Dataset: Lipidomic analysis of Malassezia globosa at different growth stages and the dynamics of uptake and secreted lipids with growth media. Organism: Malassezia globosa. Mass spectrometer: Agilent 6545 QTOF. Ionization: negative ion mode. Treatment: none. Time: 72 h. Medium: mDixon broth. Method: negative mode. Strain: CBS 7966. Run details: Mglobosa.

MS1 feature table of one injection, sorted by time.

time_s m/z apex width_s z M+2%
1371 174.007 1.5e3 3 - -
1371 425.259 8.7e2 14 - -
1372 556.370 8.9e2 4 - -
1372 163.003 1.1e3 3 - -
1372 490.312 1.1e3 8 - -
1373 530.320 1.6e3 5 - -
1373 149.005 1.0e3 3 - -
1373 175.874 9.4e2 6 - -
1373 129.003 8.7e2 5 - -
1373 559.326 8.3e2 9 - -
1373 157.013 1.4e3 12 - -
1373 284.269 8.3e2 6 - -
1374 175.004 1.8e3 5 - -
1374 559.312 1.0e3 5 - -
1375 265.148 1.3e3 10 - -
1375 132.013 1.2e3 6 - -
1375 371.067 1.1e3 5 - -
1375 461.332 1.0e3 3 - -
1375 177.001 8.3e2 13 - -
1376 142.925 9.4e2 3 - -
1376 1789.387 1.8e3 4 1 -
1376 297.048 1.5e3 6 - -
1377 1680.391 1.8e3 6 1 -
1377 1675.392 1.6e3 5 - -
1377 572.313 1.0e3 10 - -
1378 257.938 1.0e3 22 - -
1378 175.874 9.2e2 14 - -
1378 255.234 9.0e2 15 - -
1379 490.311 1.0e3 3 1 -
1380 139.007 1.7e3 5 - -
1380 312.173 8.5e2 31 - -
1380 112.007 1.3e3 4 - -
1381 170.832 8.9e2 6 - -
1381 248.972 8.8e2 3 - -
1381 206.013 9.9e2 6 - -
1381 461.329 9.3e2 3 - -
1382 102.005 1.4e3 5 - -
1382 490.317 1.2e3 17 - -
1383 116.928 1.4e3 5 - -
1383 114.005 8.8e2 4 - -
1383 313.079 1.9e3 5 - -
1383 531.317 1.8e3 27 - -
1383 128.999 1.3e3 11 - -
1384 116.026 9.6e2 3 - -
1384 248.961 1.1e3 3 - -
1384 218.031 8.8e2 16 - -
1385 297.154 9.2e2 5 - -
1385 558.314 8.4e2 3 - -
1385 157.015 1.4e3 5 - -
1385 443.321 9.2e2 6 - -
1385 825.630 1.2e3 7 - -
1386 309.175 8.9e2 16 - -
1386 294.183 1.0e3 7 - -
1387 104.001 1.1e3 5 - -
1387 532.320 1.5e3 8 - -
1387 557.371 1.1e3 14 - -
1387 161.005 9.5e2 3 - -
1387 129.021 1.2e3 5 - -
1387 559.317 1.1e3 9 - -
1387 114.006 8.7e2 2 - -
1388 326.189 1.4e3 3 - -
1388 461.331 9.6e2 3 - -
1388 149.006 8.8e2 9 - -
1388 462.315 9.8e2 10 1 -
1389 142.925 8.5e2 8 - -
1389 163.003 1.4e3 4 - -
1389 207.011 1.3e3 3 - -
1389 501.308 1.2e3 30 - -
1389 118.996 1.1e3 5 - -
1390 721.456 9.2e2 5 - -
1390 202.019 1.1e3 7 - -
1390 513.330 1.0e3 4 - -
1390 118.000 9.7e2 5 - -
1390 1896.453 8.3e2 5 1 -
1391 275.056 8.7e2 5 - -
1392 486.357 8.8e2 9 - -
1393 157.015 1.2e3 3 - -
1393 573.310 9.0e2 30 - -
1394 472.316 1.8e3 11 - -
1394 429.302 1.6e3 10 - -
1394 219.028 9.1e2 8 - -
1394 231.016 8.7e2 3 - -
1395 129.001 1.2e3 6 - -
1395 414.328 1.0e3 7 - -
1395 709.648 8.3e2 37 - -
1395 431.302 1.3e3 7 - -
1395 185.010 9.3e2 7 - -
1395 201.056 1.6e3 6 - -
1395 149.010 1.4e3 4 - -
1395 260.007 1.3e3 8 - -
1395 242.176 9.4e2 2 - -
1395 277.054 8.6e2 9 - -
1396 205.014 1.8e3 11 - -
1396 261.004 1.7e3 7 - -
1396 399.312 1.5e3 11 - -
1396 371.067 1.5e3 8 - -
1396 114.005 1.4e3 5 - -
1396 265.052 1.4e3 5 - -
1396 274.060 1.1e3 9 - -
1396 369.302 1.1e3 6 - -
1396 303.055 9.7e2 4 - -
1396 136.892 9.6e2 8 - -
1396 448.316 8.7e2 15 - -
1396 232.013 1.8e3 10 - -
1396 304.052 1.5e3 6 - -
1396 157.014 1.5e3 3 - -
1396 764.602 1.4e3 4 - -
1396 1602.374 1.3e3 4 1 75
1396 1455.332 8.9e2 9 - -
1396 298.048 8.6e2 12 - -
1396 528.456 8.5e2 4 - -
1396 104.021 1.8e3 2 - -
1396 713.623 1.5e3 7 - -
1396 475.315 1.2e3 4 - -
1396 1675.393 1.2e3 6 - -
1396 246.065 9.5e2 7 - -
1396 166.042 9.4e2 6 - -
1396 299.260 9.3e2 3 - -
1396 735.506 9.0e2 5 - -
1396 400.315 8.8e2 5 - -
1396 1530.354 8.5e2 5 1 54
1396 165.001 8.4e2 7 - -
1397 190.004 1.2e3 5 - -
1397 217.053 1.1e3 9 - -
1397 247.061 1.0e3 10 - -
1397 783.565 9.5e2 11 - -
1397 543.444 9.3e2 6 - -
1397 272.984 9.1e2 9 - -
1397 315.197 8.2e2 4 - -
1397 500.366 1.9e3 9 - -
1397 1603.377 1.2e3 6 1 71
1397 319.100 1.2e3 4 - -
1397 203.000 1.2e3 11 - -
1397 173.061 1.1e3 5 - -
1397 216.055 1.1e3 5 - -
1397 462.314 1.1e3 20 - -
1397 1527.349 1.1e3 5 1 -
1397 231.014 9.1e2 4 - -
1397 305.048 1.8e3 5 - -
1397 530.469 1.8e3 3 - -
1397 607.461 1.5e3 7 1 -
1397 204.017 1.4e3 9 - -
1397 190.019 1.2e3 5 - -
1397 528.450 1.0e3 5 - -
1397 314.080 8.8e2 12 - -
1398 487.365 1.7e3 4 1 -
1398 200.059 1.3e3 5 - -
1398 318.103 1.3e3 6 - -
1398 240.059 1.1e3 3 - -
1398 714.626 8.9e2 4 - -
1398 113.003 1.8e3 7 - -
1398 144.052 1.6e3 8 - -
1398 289.059 1.6e3 7 - -
1398 567.381 1.4e3 7 - -
1398 414.311 1.4e3 11 - -
1398 172.064 1.3e3 7 - -
1398 1017.909 1.2e3 3 1 -
1398 264.055 1.1e3 6 - -
1398 557.347 9.1e2 5 - -
1398 220.053 8.7e2 5 - -
1398 202.002 1.0e3 10 - -
1398 558.318 9.8e2 13 - -
1398 216.016 8.6e2 4 - -
1399 527.450 1.7e3 10 - -
1399 412.312 1.0e3 9 - -
1399 1529.354 9.4e2 7 - -
1399 134.894 1.7e3 4 - -
1399 487.362 1.9e3 2 - -
1399 313.219 1.5e3 8 - -
1399 161.005 8.7e2 16 - -
1400 205.052 1.7e3 7 - -
1400 446.319 1.7e3 12 - -
1400 843.608 9.1e2 3 - -
1400 403.268 8.4e2 6 - -
1400 149.007 8.4e2 2 - -
1400 461.328 1.9e3 7 - -
1401 399.294 1.1e3 8 - -
1401 383.318 8.9e2 2 - -
1401 559.314 8.9e2 9 - -
1401 162.007 8.7e2 4 - -
1402 444.321 1.7e3 9 - -
1402 418.326 1.7e3 10 - -
1402 462.333 9.0e2 8 - -
1403 461.329 1.7e3 6 - -
1403 471.333 8.3e2 13 - -
1403 769.621 1.4e3 9 - -
1403 487.357 1.3e3 5 - -
1403 573.310 9.5e2 14 - -
1404 118.900 8.3e2 7 - -
1404 414.329 8.8e2 7 - -
1405 593.132 8.3e2 27 - -
1405 1867.406 1.9e3 6 1 46
1405 490.319 1.1e3 4 - -
1406 1863.406 1.6e3 5 1 -
1406 1868.398 1.5e3 3 1 38
1407 175.004 1.4e3 2 - -
1407 559.325 1.0e3 12 1 -
1407 255.234 8.9e2 10 - -
1407 142.925 8.5e2 21 - -
1407 503.321 8.3e2 16 - -
1408 136.892 1.1e3 3 - -
1408 190.020 1.4e3 5 - -
1408 312.173 9.3e2 7 - -
1408 1647.987 8.7e2 16 - -
1408 305.047 8.4e2 3 - -
1408 572.312 1.1e3 6 - -
1409 284.269 9.9e2 4 - -
1409 416.327 1.2e3 2 - -
1410 415.315 1.8e3 10 - -
1410 1028.872 1.0e3 4 - -
1412 982.989 9.5e2 29 - -
1412 416.324 1.4e3 11 - -
1412 559.314 1.2e3 9 - -
1413 543.317 1.8e3 10 - -
1413 112.006 1.5e3 3 - -
1414 163.003 1.1e3 21 - -
1414 128.998 1.4e3 16 - -
1414 175.874 8.3e2 8 - -
1414 486.356 8.4e2 4 - -
1415 415.308 1.8e3 8 - -
1415 461.331 1.0e3 6 - -
1415 297.154 9.3e2 10 - -
1416 381.233 1.3e3 1 - -
1417 500.310 9.3e2 12 - -
1417 265.148 1.7e3 4 - -
1417 462.311 9.1e2 4 - -
1417 558.325 9.1e2 7 - -
1418 186.956 9.0e2 3 - -
1418 415.314 1.7e3 6 - -
1419 218.928 1.2e3 13 - -
1419 501.307 1.1e3 19 - -
1419 531.318 1.9e3 18 - -
1419 517.322 1.6e3 3 - -
1419 491.320 9.1e2 5 - -
1419 158.976 8.7e2 7 - -
1420 414.310 1.1e3 2 - -
1421 118.997 9.8e2 4 - -
1421 558.315 9.3e2 7 - -
1421 559.322 1.2e3 11 - -
1422 825.628 8.8e2 10 - -
1422 755.626 1.8e3 28 - -
1422 721.456 8.9e2 12 - -
1422 247.062 8.4e2 6 - -
1423 132.867 1.9e3 2 - -
1423 170.833 1.1e3 12 - -
1424 558.332 9.8e2 9 - -
1424 462.314 1.0e3 9 - -
1424 174.007 1.3e3 4 - -
1424 448.316 8.7e2 32 - -
1425 203.016 1.4e3 13 - -
1425 559.312 1.1e3 1 - -
1426 247.061 1.1e3 10 - -
1426 503.321 8.6e2 7 - -
1426 403.270 8.6e2 2 - -
1426 1749.410 1.0e3 8 1 -
1426 501.306 9.9e2 5 - -
1427 500.366 1.6e3 12 - -
1427 272.985 1.1e3 10 - -
1427 203.003 1.0e3 3 - -
1427 587.362 1.0e3 3 - -
1427 261.004 1.4e3 6 - -
1427 414.313 1.3e3 8 - -
1427 200.060 1.2e3 10 - -
1427 528.452 1.0e3 5 - -
1427 510.321 9.7e2 9 - -
1427 399.294 9.7e2 12 - -
1427 157.014 1.5e3 13 - -
1427 264.055 1.2e3 6 - -
1427 530.468 1.2e3 7 - -
1427 557.349 9.6e2 4 - -
1427 104.001 9.6e2 5 - -
1427 217.996 9.3e2 3 - -
1427 202.002 8.9e2 8 - -
1428 104.021 1.9e3 2 - -
1428 277.054 1.5e3 5 - -
1428 318.104 1.5e3 4 - -
1428 713.622 1.4e3 7 1 -
1428 567.381 1.4e3 7 - -
1428 303.055 1.0e3 8 - -
1428 454.292 8.7e2 10 - -
1428 1752.411 1.7e3 8 1 76
1428 319.100 1.7e3 3 - -
1428 509.318 1.6e3 7 - -
1428 202.999 1.3e3 9 - -
1428 242.177 1.2e3 9 - -
1428 136.891 1.2e3 9 - -
1428 1679.389 9.5e2 7 - -
1428 118.996 8.9e2 2 - -
1428 201.056 1.4e3 4 - -
1428 225.026 1.2e3 9 - -
1428 260.008 1.1e3 6 - -
1428 288.112 1.0e3 3 - -
1428 216.055 9.5e2 6 - -
1428 1676.393 9.4e2 8 1 -
1428 1211.789 8.6e2 3 2 -
1429 173.061 1.6e3 6 - -
1429 289.058 1.5e3 5 - -
1429 165.001 1.2e3 9 - -
1429 202.019 1.2e3 6 - -
1429 685.547 1.2e3 5 - -
1429 114.006 1.1e3 7 - -
1429 275.057 1.6e3 6 - -
1429 224.029 1.6e3 6 - -
1429 607.460 1.2e3 6 - -
1429 172.064 1.2e3 6 - -
1429 204.057 8.4e2 4 - -
1429 133.010 1.9e3 5 - -
1429 1751.410 1.7e3 8 - -
1429 313.219 1.4e3 8 - -
1429 203.018 1.4e3 4 - -
1429 765.600 9.9e2 6 - -
1429 190.004 9.6e2 5 - -
1429 1680.396 8.6e2 4 - -
1430 218.031 1.4e3 4 - -
1430 315.076 1.1e3 4 - -
1430 1678.388 9.9e2 7 - -
1430 371.262 9.4e2 8 - -
1430 304.052 1.7e3 6 - -
1430 274.060 1.6e3 9 - -
1430 241.058 1.4e3 6 - -
1430 383.318 1.0e3 8 - -
1430 294.182 9.9e2 9 - -
1430 160.008 9.2e2 7 - -
1430 185.010 8.4e2 12 - -
1430 1604.372 8.8e2 10 - -
1430 335.013 8.6e2 5 - -
1431 486.365 9.2e2 3 - -
1431 372.067 1.3e3 7 - -
1431 502.365 1.2e3 8 - -
1431 445.086 8.7e2 8 - -
1432 431.301 1.1e3 9 - -
1432 1944.419 1.0e3 4 1 -
1432 1951.476 9.5e2 4 1 -
1432 1602.373 9.1e2 9 1 -
1432 1914.427 1.1e3 5 1 57
1432 169.834 9.0e2 10 - -
1432 1456.340 8.7e2 8 - -
1433 487.362 1.6e3 10 1 -
1433 1953.473 1.1e3 5 1 -
1433 373.065 9.7e2 4 - -
1433 462.333 9.9e2 9 - -
1433 174.007 1.2e3 3 - -
1434 473.366 9.0e2 4 - -
1434 501.314 8.9e2 3 - -
1435 297.153 8.5e2 8 - -
1435 248.960 8.9e2 6 - -
1436 443.320 1.0e3 2 - -
1436 118.996 9.2e2 13 - -
1437 471.333 1.1e3 7 - -
1437 335.012 8.9e2 3 - -
1438 475.314 1.2e3 3 - -
1438 532.318 9.8e2 13 - -
1438 502.321 9.5e2 3 - -
1439 543.316 9.7e2 23 - -
1439 558.323 9.2e2 4 - -
1439 444.354 9.0e2 15 - -
1440 531.318 1.5e3 16 - -
1440 175.874 1.0e3 6 - -
1440 559.315 1.6e3 11 - -
1440 756.628 1.1e3 16 - -
1441 248.961 9.1e2 5 - -
1441 542.320 8.3e2 21 - -
1441 769.622 1.7e3 10 - -
1442 488.366 9.2e2 5 - -
1442 558.332 8.6e2 3 - -
1443 128.002 1.3e3 4 - -
1443 462.333 9.6e2 5 - -
1443 490.314 8.4e2 4 - -
1443 487.366 1.6e3 3 - -
1443 387.289 8.3e2 5 - -
1444 163.003 1.5e3 2 - -
1444 721.454 9.9e2 12 - -
1444 1028.869 8.8e2 7 1 -
1445 161.004 9.4e2 5 - -
1445 513.329 9.2e2 10 - -
1445 573.309 8.8e2 17 - -
1446 257.937 1.1e3 6 - -
1446 558.322 1.0e3 6 - -
1446 457.321 8.9e2 4 - -
1446 501.319 8.8e2 3 - -
1446 490.318 8.5e2 7 - -
1447 770.624 1.1e3 12 - -
1447 515.357 8.4e2 5 - -
1447 501.307 1.1e3 14 - -
1448 517.320 1.3e3 38 - -
1448 462.313 1.2e3 7 - -
1448 475.310 9.4e2 3 - -
1448 504.302 8.3e2 3 - -
1448 154.975 8.6e2 3 - -
1449 430.306 9.0e2 5 - -
1449 157.011 1.2e3 3 - -
1449 557.353 9.2e2 4 - -
1450 190.019 1.7e3 8 - -
1450 503.322 8.8e2 4 - -
1450 142.925 8.6e2 2 - -
1450 428.272 1.9e3 8 - -
1450 1986.450 1.7e3 3 1 61
1450 1824.431 1.6e3 13 1 -
1450 274.060 1.3e3 9 - -
1450 1676.393 1.3e3 15 1 -
